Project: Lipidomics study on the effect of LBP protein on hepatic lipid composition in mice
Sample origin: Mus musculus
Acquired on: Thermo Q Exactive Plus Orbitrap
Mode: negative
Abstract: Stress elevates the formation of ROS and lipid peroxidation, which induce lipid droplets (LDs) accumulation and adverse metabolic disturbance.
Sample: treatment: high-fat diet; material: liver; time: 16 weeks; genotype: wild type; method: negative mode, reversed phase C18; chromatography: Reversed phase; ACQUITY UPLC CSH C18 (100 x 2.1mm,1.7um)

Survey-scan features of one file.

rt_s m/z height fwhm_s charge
589 1036.4673 1.1e5 6 -
589 372.8988 8.7e4 42 -
589 978.4373 6.1e4 6 -
589 400.9065 5.8e4 31 -
589 958.4521 5.1e4 7 -
589 241.1789 5.0e4 28 -
589 498.8462 4.6e4 26 -
589 253.1790 3.9e4 11 -
591 968.4802 2.6e5 7 1
591 822.4774 1.2e5 6 -
591 952.5441 1.1e5 6 -
591 910.4479 6.5e4 8 -
591 289.8834 5.9e4 48 -
591 498.9124 5.2e4 29 -
591 860.5245 3.9e4 14 -
592 491.3560 2.5e5 85 1
592 1023.5343 1.8e5 7 -
592 742.5259 1.4e5 7 -
592 228.1585 6.3e4 50 -
592 214.9922 5.5e4 20 -
592 219.8434 5.5e4 32 -
592 334.8952 4.1e4 28 -
593 1076.5314 2.2e5 7 1
593 1024.5186 1.9e5 6 1
593 219.6466 1.6e5 7 -
593 1144.5171 1.4e5 6 1
593 1218.5225 1.3e5 7 1
593 1091.5204 1.2e5 7 -
593 1160.4926 1.1e5 7 1
593 1020.5219 1.0e5 8 1
593 219.6533 7.0e4 6 -
593 298.9999 6.2e4 21 -
593 258.9495 5.1e4 6 -
593 214.1431 4.7e4 39 -
593 1089.5097 4.3e4 7 -
593 229.1789 3.9e4 15 -
595 1004.5327 1.9e5 7 1
595 1092.5063 1.8e5 7 1
595 930.5489 1.7e5 7 1
595 904.6024 1.5e5 7 -
595 895.5777 1.3e5 7 -
595 990.5606 1.3e5 13 1
595 214.9981 1.1e5 29 -
595 962.5474 1.1e5 6 1
595 1030.5360 1.1e5 6 -
595 229.8723 9.6e4 48 -
595 1072.5180 9.5e4 7 -
595 960.4936 9.0e4 7 -
595 1140.5065 8.9e4 7 -
595 1098.5217 8.2e4 6 1
595 215.0236 7.2e4 28 -
595 283.2256 5.3e4 19 -
595 317.9488 5.1e4 23 -
595 842.5858 4.4e4 11 -
595 336.8915 4.1e4 13 -
595 549.1640 3.9e4 32 -
595 203.0906 3.9e4 28 -
595 217.9963 3.9e4 15 -
596 858.5220 1.3e5 8 1
596 320.8840 1.2e5 47 -
596 527.3557 6.5e4 35 -
596 559.4695 6.5e4 36 -
596 285.9065 6.1e4 43 -
596 472.3330 5.6e4 41 2
596 221.8405 4.1e4 19 -
598 858.4819 2.5e5 6 1
598 926.4670 1.2e5 6 -
598 316.8850 6.4e4 44 -
598 903.5118 6.1e4 11 -
598 218.9805 4.5e4 26 -
598 400.8449 4.0e4 10 -
598 330.9187 3.9e4 29 -
598 424.9087 3.9e4 8 -
599 820.5070 2.3e5 6 -
599 211.8808 1.7e5 11 -
599 582.8772 1.7e5 11 -
599 530.8624 1.6e5 26 -
599 276.7973 1.5e5 8 -
599 333.1329 1.5e5 50 -
599 510.8778 1.1e5 11 -
599 384.8591 1.1e5 33 -
599 374.9039 1.1e5 12 -
599 888.4923 1.0e5 6 -
599 788.5766 9.6e4 6 -
599 508.8722 8.8e4 11 -
599 390.8896 8.7e4 8 -
599 336.9392 7.4e4 31 -
599 666.8372 7.1e4 7 -
599 566.8332 6.8e4 29 -
599 430.9251 6.3e4 31 -
599 376.9010 5.8e4 25 -
599 257.2101 5.7e4 22 -
599 375.8753 5.1e4 8 -
599 556.8773 4.6e4 7 -
599 244.8863 4.0e4 8 -
599 444.8878 3.8e4 10 -
600 326.9010 2.6e5 48 -
600 514.8898 2.5e5 12 -
600 462.8752 2.1e5 33 -
600 588.8945 1.9e5 10 -
600 304.9121 1.6e5 48 -
600 299.9168 1.4e5 48 -
600 436.8748 1.3e5 11 -
600 816.5120 1.3e5 7 -
600 598.8507 1.3e5 10 -
600 524.8449 1.1e5 14 -
600 456.8583 1.1e5 32 -
600 238.9299 1.1e5 11 -
600 504.8621 1.0e5 8 -
600 442.8912 1.0e5 11 -
600 650.8645 9.6e4 28 -
600 368.8870 9.3e4 12 -
600 288.9344 8.4e4 16 -
600 592.8329 7.8e4 29 -
600 308.9139 7.4e4 25 -
600 572.8494 7.1e4 7 -
600 503.8784 6.6e4 32 -
600 300.8999 6.5e4 28 -
600 404.8792 6.0e4 33 -
600 884.4987 5.6e4 5 -
600 604.8688 5.1e4 8 -
600 332.8576 4.8e4 25 -
600 420.9033 4.6e4 6 -
600 401.1204 4.4e4 7 -
600 566.8997 4.2e4 5 -
600 240.9264 4.0e4 21 -
602 928.5250 1.2e5 8 -
602 861.5416 9.8e4 10 -
602 439.8853 8.7e4 28 -
602 536.8806 7.4e4 25 -
602 392.8930 4.2e4 5 -
602 634.8206 4.1e4 5 -
603 1118.4917 1.5e5 5 -
603 1026.2495 1.4e5 5 -
603 226.9640 1.3e5 46 -
603 396.8895 4.5e4 29 -
603 512.8755 4.1e4 8 -
604 1050.5044 2.7e5 5 -
604 836.5119 2.3e5 5 -
604 976.5006 2.2e5 5 -
604 908.5129 2.1e5 5 1
604 904.5015 1.9e5 5 -
604 924.4837 1.7e5 5 -
604 1044.4888 1.5e5 5 1
604 830.5194 1.3e5 5 -
604 402.8821 1.0e5 50 -
604 993.4764 8.9e4 5 -
604 1112.4740 8.9e4 5 -
604 1060.4627 7.9e4 7 -
604 892.5348 6.9e4 5 -
604 906.4999 6.5e4 5 -
604 299.9585 6.4e4 7 -
604 395.8908 5.0e4 32 -
604 228.9581 4.2e4 15 -
606 226.7992 2.7e5 7 -
606 505.3291 9.7e4 51 -
606 339.2516 6.4e4 47 -
606 906.5457 5.3e4 7 -
606 231.1219 4.5e4 17 -
606 233.9285 3.8e4 8 -
606 229.9352 3.8e4 8 -
607 911.5666 2.1e5 5 -
607 1066.4872 7.3e4 5 -
608 1076.5199 2.7e5 5 1
608 930.5164 2.1e5 10 1
608 924.5229 1.9e5 6 -
608 864.5257 1.7e5 13 -
608 1086.4776 1.5e5 4 -
608 957.5276 1.5e5 5 -
608 1144.5044 1.4e5 4 -
608 1138.4899 1.3e5 4 -
608 946.5023 1.0e5 5 -
608 329.2309 7.7e4 5 -
608 513.3760 5.4e4 11 -
610 918.5497 2.3e5 8 1
610 1700.1135 2.1e5 6 1
610 991.5042 1.4e5 6 -
610 986.5419 1.3e5 14 -
610 215.0904 1.3e5 77 -
610 995.4999 1.3e5 14 -
610 218.1397 1.1e5 7 -
610 241.0235 8.7e4 80 -
611 201.3994 2.5e5 7 -
611 728.5196 2.2e5 7 -
611 298.2447 1.2e5 55 -
611 283.2622 1.1e5 116 -
611 215.0655 7.6e4 37 -
613 698.5075 1.2e5 7 -
613 242.1742 1.1e5 43 -
613 236.1034 9.2e4 14 -
613 211.0956 9.1e4 32 -
614 1665.1767 2.4e5 5 -
614 213.8974 2.4e5 7 -
614 1441.8527 2.4e5 7 -
614 1683.1483 2.2e5 6 -
614 213.6529 2.0e5 7 -
614 938.5484 1.9e5 11 -
614 241.1424 1.3e5 18 -
614 213.0132 8.4e4 34 -
614 207.0644 7.7e4 68 -
